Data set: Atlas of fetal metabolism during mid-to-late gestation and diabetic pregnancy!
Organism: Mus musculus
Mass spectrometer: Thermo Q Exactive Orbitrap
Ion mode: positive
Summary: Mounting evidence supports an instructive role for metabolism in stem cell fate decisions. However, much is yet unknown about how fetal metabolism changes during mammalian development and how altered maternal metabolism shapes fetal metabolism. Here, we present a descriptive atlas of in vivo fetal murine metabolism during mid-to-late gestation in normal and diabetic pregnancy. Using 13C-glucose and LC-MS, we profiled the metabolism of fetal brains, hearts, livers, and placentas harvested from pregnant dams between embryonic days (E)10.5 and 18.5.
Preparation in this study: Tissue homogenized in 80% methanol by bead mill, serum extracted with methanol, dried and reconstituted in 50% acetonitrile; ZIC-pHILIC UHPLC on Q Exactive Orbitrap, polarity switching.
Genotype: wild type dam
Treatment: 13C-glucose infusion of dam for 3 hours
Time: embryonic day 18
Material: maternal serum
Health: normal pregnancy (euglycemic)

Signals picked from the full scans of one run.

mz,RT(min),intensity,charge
629.6253,8.11,9.2e4,-
70.0649,8.11,7.9e4,-
176.0925,8.11,6.6e4,-
116.1069,8.11,5.7e4,-
179.1124,8.16,3.2e5,-
177.0996,8.16,2.4e5,-
113.0709,8.16,1.9e5,-
490.1609,8.16,1.7e5,1
315.0108,8.16,1.4e5,-
363.0341,8.16,9.6e4,-
144.0651,8.16,6.7e4,-
429.9780,8.16,6.3e4,-
651.1073,8.16,5.8e4,-
315.2245,8.16,4.6e4,-
158.0442,8.16,4.3e4,-
334.0810,8.21,2.7e5,1
387.1889,8.21,9.2e4,-
212.1049,8.21,8.9e4,-
238.0913,8.21,5.3e4,-
158.1535,8.21,3.2e4,-
255.0458,8.26,1.4e5,-
669.0684,8.26,1.0e5,1
351.1073,8.26,9.4e4,-
213.0936,8.26,6.7e4,-
144.9817,8.26,3.2e4,-
356.0083,8.32,2.3e5,-
212.0113,8.32,1.1e5,-
212.0838,8.32,9.6e4,-
376.9915,8.32,4.9e4,-
560.0764,8.32,4.7e4,-
245.1124,8.32,4.2e4,-
270.0994,8.32,3.9e4,-
685.0484,8.32,3.8e4,1
106.0863,8.32,2.7e4,-
131.0529,8.32,2.7e4,-
160.0963,8.32,2.5e4,-
208.1903,8.32,2.1e4,-
173.0205,8.37,3.8e5,-
234.9955,8.37,1.8e5,-
279.1281,8.37,1.6e5,-
235.0552,8.37,1.1e5,-
235.1843,8.37,1.1e5,-
360.1483,8.37,9.4e4,1
88.1124,8.37,5.9e4,-
189.0863,8.37,4.5e4,-
247.1277,8.37,4.3e4,-
257.1521,8.37,4.1e4,-
195.0873,8.37,2.5e4,-
549.1502,8.37,2.4e4,-
134.0808,8.37,2.3e4,-
172.0963,8.37,2.1e4,-
401.2460,8.37,1.4e4,-
236.0891,8.42,1.5e5,-
205.0813,8.42,1.1e5,-
446.1777,8.42,1.1e5,-
195.0421,8.42,8.2e4,-
371.9954,8.42,7.9e4,-
664.0736,8.42,5.9e4,1
663.0747,8.42,4.9e4,-
146.0266,8.42,4.7e4,-
313.0683,8.42,3.8e4,-
681.8561,8.42,3.7e4,-
257.0609,8.42,3.7e4,-
143.0811,8.42,1.9e4,-
257.0734,8.47,1.6e5,-
235.1886,8.47,1.3e5,-
428.0350,8.47,1.2e5,-
370.9978,8.47,8.7e4,-
305.1443,8.47,8.6e4,-
241.1536,8.47,4.8e4,-
235.0686,8.47,4.0e4,-
235.1177,8.47,3.9e4,-
329.0818,8.47,3.6e4,-
172.0711,8.47,3.0e4,-
523.0700,8.47,2.6e4,-
343.1222,8.47,2.4e4,-
372.9931,8.47,2.4e4,-
447.9888,8.47,2.3e4,-
101.0711,8.47,1.8e4,-
170.1170,8.47,1.6e4,-
231.1156,8.47,1.5e4,-
231.0966,8.52,5.7e4,-
555.0888,8.52,5.2e4,-
365.1039,8.52,4.8e4,-
168.0287,8.52,4.6e4,-
571.0662,8.52,4.1e4,-
326.1254,8.52,2.5e4,-
750.0390,8.52,2.4e4,-
210.0605,8.52,2.3e4,-
251.0687,8.52,2.2e4,-
186.1063,8.52,2.0e4,-
204.1225,8.52,1.6e4,-
123.0552,8.52,1.5e4,-
263.0122,8.58,2.8e5,-
471.0046,8.58,2.8e5,1
176.0661,8.58,2.6e5,1
109.0761,8.58,7.5e4,-
315.0589,8.58,4.7e4,-
278.9861,8.58,4.5e4,-
315.1329,8.58,3.4e4,-
206.0659,8.58,2.5e4,-
374.1932,8.58,2.2e4,-
337.1518,8.58,1.9e4,-
236.0723,8.58,1.5e4,-
143.1063,8.58,1.5e4,-
329.0941,8.63,1.3e5,-
212.0140,8.63,8.4e4,-
175.0822,8.63,6.9e4,-
191.0657,8.63,6.3e4,-
323.1800,8.63,4.4e4,-
255.0077,8.63,3.5e4,-
157.0796,8.63,3.5e4,-
136.0423,8.63,3.5e4,-
430.1940,8.63,3.1e4,-
212.1155,8.63,2.9e4,-
393.0554,8.63,2.2e4,-
314.1220,8.63,2.1e4,-
458.2254,8.63,2.1e4,-
332.0558,8.63,1.6e4,-
176.0915,8.63,1.6e4,-
371.1855,8.69,1.5e5,-
393.1180,8.69,9.0e4,-
376.1407,8.69,7.4e4,-
240.1415,8.69,4.2e4,-
669.2210,8.69,3.1e4,-
492.9865,8.69,3.0e4,-
588.2311,8.69,2.9e4,-
228.1951,8.69,2.7e4,-
158.0807,8.69,2.7e4,-
309.0933,8.69,2.2e4,-
685.1989,8.69,2.1e4,-
661.0793,8.69,1.5e4,-
400.1434,8.74,3.7e5,1
234.0763,8.74,3.2e5,-
263.0864,8.74,3.2e5,1
122.0269,8.74,1.7e5,-
309.1645,8.74,1.7e5,1
315.1568,8.74,1.3e5,1
285.0684,8.74,1.0e5,-
315.1843,8.74,9.8e4,-
231.0604,8.74,8.8e4,-
122.0810,8.74,7.2e4,-
250.0500,8.74,6.1e4,-
422.1252,8.74,4.5e4,-
359.0295,8.74,3.6e4,-
382.1326,8.74,3.1e4,-
261.1073,8.74,2.6e4,-
526.1521,8.74,2.2e4,-
261.1200,8.74,1.8e4,-
342.2007,8.74,1.7e4,-
354.0396,8.74,1.5e4,-
164.0078,8.80,1.3e5,-
262.1025,8.80,1.1e5,-
147.1124,8.80,1.7e4,-
304.2471,8.80,1.4e4,-
276.1545,8.86,2.3e5,-
301.1688,8.86,3.6e4,-
429.0199,8.91,9.8e4,-
217.1062,8.91,4.0e4,-
151.1113,8.91,2.5e4,-
223.0739,8.97,2.3e5,-
256.9269,8.97,1.3e5,-
176.9609,8.97,9.7e4,-
350.1541,8.97,8.3e4,-
358.8746,8.97,8.3e4,-
526.9966,8.97,7.9e4,-
212.0582,8.97,5.1e4,-
338.9000,8.97,4.5e4,-
433.8853,9.03,3.1e5,-
293.0379,9.03,2.9e5,-
438.8405,9.03,2.3e5,-
196.9605,9.03,1.5e5,-
531.8618,9.03,1.1e5,-
218.9422,9.03,8.8e4,-
120.9660,9.03,6.4e4,-
654.7671,9.03,5.6e4,-
414.8952,9.03,5.5e4,-
756.4151,9.03,5.4e4,-
294.1551,9.03,4.5e4,-
681.9450,9.03,3.5e4,-
90.0916,9.03,3.4e4,-
714.1498,9.03,2.7e4,-
237.1953,9.03,2.7e4,-
799.4941,9.03,2.7e4,-
293.1098,9.08,3.8e5,-
336.8923,9.08,1.5e5,-
414.8821,9.08,1.5e5,-
293.2348,9.08,1.5e5,-
198.0966,9.08,1.3e5,-
353.9190,9.08,1.3e5,-
293.1234,9.08,9.6e4,-
756.3600,9.08,5.7e4,-
608.9953,9.08,5.2e4,-
536.8170,9.08,3.9e4,-
195.1222,9.08,3.2e4,-
628.0104,9.08,3.1e4,-
652.2978,9.08,2.4e4,-
292.9685,9.13,2.2e5,-
212.1746,9.13,6.7e4,-
294.2318,9.13,4.4e4,-
273.9536,9.13,4.1e4,-
530.0340,9.13,3.2e4,-
436.8769,9.13,2.8e4,-
432.2360,9.13,2.2e4,-
511.0191,9.19,2.4e5,1
365.1538,9.19,9.1e4,-
799.5537,9.19,5.6e4,-
193.9875,9.19,4.2e4,-
823.2159,9.19,3.8e4,-
294.0480,9.19,3.2e4,-
280.0477,9.19,2.8e4,-
256.2625,9.19,2.7e4,-
74.0969,9.24,2.0e5,-
728.9537,9.24,4.4e4,-
650.9508,9.24,4.0e4,-
102.0915,9.24,2.8e4,-
508.0010,9.29,2.4e5,-
434.9896,9.29,8.6e4,-
353.1325,9.29,7.8e4,-
293.1287,9.29,7.4e4,-
131.1176,9.29,3.7e4,-
736.4823,9.29,3.5e4,-
212.1079,9.29,2.2e4,-
160.0963,9.29,2.0e4,-
142.9476,9.35,1.0e5,-
240.9242,9.35,7.1e4,-
212.1302,9.35,6.0e4,-
205.1541,9.35,4.9e4,-
198.9428,9.35,4.8e4,-
533.0014,9.35,4.2e4,-
172.1519,9.35,3.5e4,-
212.1155,9.35,2.6e4,-
257.1496,9.35,2.5e4,-
250.0500,9.35,2.3e4,-
309.1644,9.40,2.2e5,1
315.1842,9.40,1.2e5,-
212.0859,9.40,6.2e4,-
349.0061,9.40,4.6e4,-
415.0297,9.40,3.5e4,-
570.9853,9.40,3.3e4,-
147.1123,9.40,2.3e4,-
179.0631,9.40,2.1e4,-
337.1702,9.45,3.6e5,1
343.1903,9.45,1.7e5,-
337.0478,9.45,1.2e5,-
435.0241,9.45,1.1e5,-
295.1486,9.45,1.1e5,-
315.1563,9.45,6.1e4,-
301.1687,9.45,5.5e4,-
315.0172,9.45,4.2e4,-
629.1232,9.45,3.9e4,-
318.0670,9.45,3.4e4,-
432.0577,9.45,3.3e4,-
315.0587,9.50,8.8e4,-
104.0787,9.50,7.7e4,-
205.1177,9.50,6.2e4,-
191.1020,9.50,5.9e4,-
317.0701,9.50,4.0e4,-
527.9549,9.50,3.0e4,-
317.0833,9.55,2.3e5,-
354.0389,9.66,3.6e5,-
607.1534,9.66,2.7e5,-
629.1010,9.66,2.6e5,-
242.6406,9.66,1.5e5,-
429.9779,9.71,3.7e5,-
73.5243,9.71,3.5e5,-
114.0548,9.71,2.5e5,-
921.1881,9.71,2.2e5,-
88.0362,9.71,1.6e5,-
114.0526,9.71,1.1e5,-
70.0644,9.71,1.0e5,-
101.0462,9.71,1.0e5,-
146.0426,9.76,3.8e5,-
877.2741,9.76,3.6e5,-
293.3631,9.76,2.8e5,-
350.0141,9.76,2.0e5,-
132.0578,9.76,2.0e5,-
915.2230,9.76,1.6e5,-
86.0591,9.76,1.5e5,-
473.0078,9.76,1.5e5,-
88.0373,9.76,1.3e5,-
73.3992,9.76,1.2e5,-
247.0851,9.76,1.1e5,-
346.0081,9.91,2.4e5,-
276.1553,9.91,2.1e5,-
347.0160,9.91,1.4e5,-
472.0072,9.91,1.1e5,-
371.0739,9.96,1.3e5,-
147.1123,9.96,1.0e5,-
159.1123,9.96,4.8e4,-
607.1697,10.01,2.2e5,-
212.1284,10.01,7.1e4,-
214.0983,10.01,6.4e4,-
163.0530,10.01,6.2e4,-
212.0108,10.01,5.6e4,-
136.0211,10.01,5.2e4,-
204.1469,10.01,4.0e4,-
629.1502,10.07,1.7e5,-
526.1661,10.07,7.0e4,-
617.1770,10.07,5.8e4,-
400.2424,10.07,4.8e4,-
330.1680,10.07,4.4e4,-
119.0895,10.07,3.7e4,-
78.7689,10.07,3.5e4,-
234.1326,10.07,3.4e4,-
213.0936,10.07,3.4e4,-
275.0864,10.07,3.0e4,-
198.0965,10.07,2.8e4,-
186.1482,10.07,2.7e4,-
257.1485,10.07,2.7e4,-
203.1822,10.07,2.7e4,-
90.0552,10.07,2.3e4,-
252.1435,10.07,2.2e4,-
239.1380,10.13,2.4e5,-
337.0602,10.13,1.7e5,-
190.1068,10.13,1.0e5,-
337.1227,10.13,7.5e4,-
122.0810,10.13,3.3e4,-
256.2623,10.13,2.7e4,-
353.0345,10.13,2.1e4,-
173.0916,10.13,2.0e4,-
160.0963,10.13,1.9e4,-
142.9476,10.18,1.0e5,-
156.0763,10.18,8.6e4,-
147.0759,10.18,6.5e4,-
120.0654,10.18,4.6e4,-
353.0248,10.18,3.7e4,-
309.1645,10.18,3.5e4,-
238.0369,10.18,3.1e4,-
144.0651,10.18,2.3e4,-
246.1327,10.18,1.4e4,-
192.1589,10.18,1.4e4,-
613.1565,10.24,1.4e5,1
122.0268,10.24,1.0e5,-
194.0654,10.24,5.4e4,-
177.0387,10.24,3.4e4,-
250.0499,10.24,3.2e4,-
136.0423,10.24,2.5e4,-
162.0755,10.24,1.8e4,-
393.0003,10.24,1.4e4,-
118.0684,10.24,1.4e4,-
198.9428,10.30,6.0e4,-
370.0963,10.30,4.9e4,-
241.1536,10.30,3.6e4,-
394.1438,10.30,2.6e4,-
311.1980,10.30,2.2e4,-
146.0807,10.30,1.7e4,-
83.0859,10.30,1.4e4,-
166.1069,10.30,1.3e4,-
100.1013,10.30,1.2e4,-
150.1120,10.30,1.2e4,-
429.0099,10.35,6.3e4,-
262.8869,10.35,6.2e4,-
112.0869,10.35,4.6e4,-
124.0867,10.35,4.2e4,-
435.0271,10.35,4.1e4,-
158.9120,10.35,3.9e4,-
625.9119,10.35,2.7e4,-
278.8607,10.35,2.1e4,-
125.0707,10.35,2.0e4,-
208.1901,10.35,1.9e4,-
172.0962,10.35,1.5e4,-
146.0265,10.35,1.4e4,-
106.0863,10.35,1.2e4,-
278.9089,10.35,1.2e4,-
202.9571,10.35,1.2e4,-
254.9380,10.35,1.1e4,-
169.1330,10.35,1.1e4,-
244.1896,10.35,1.0e4,-
401.2457,10.35,9.3e3,-
332.1842,10.35,7.9e3,-
192.1670,10.35,7.4e3,-
176.9609,10.41,9.7e4,-
103.0867,10.41,6.8e4,-
372.9247,10.41,4.0e4,-
254.9719,10.41,3.2e4,-
487.9182,10.41,2.7e4,-
383.2157,10.41,2.3e4,-
256.9269,10.41,1.7e4,-
331.0731,10.41,1.5e4,-
139.9785,10.41,1.5e4,-
580.9399,10.41,1.3e4,-
166.0858,10.41,1.2e4,-
153.1269,10.41,1.2e4,-
141.0906,10.41,1.1e4,-
215.1633,10.41,9.8e3,-
363.0138,10.47,1.7e5,-
593.0009,10.47,1.5e5,-
230.9942,10.47,1.2e5,-
478.0076,10.47,1.1e5,-
367.9693,10.47,1.1e5,-
707.9943,10.47,9.3e4,-
937.9805,10.47,8.6e4,-
235.9496,10.47,7.3e4,-
482.9629,10.47,7.3e4,-
597.9564,10.47,6.8e4,-
250.0165,10.47,6.6e4,-
942.9364,10.47,6.4e4,-
712.9494,10.47,5.4e4,-
153.9566,10.47,5.1e4,-
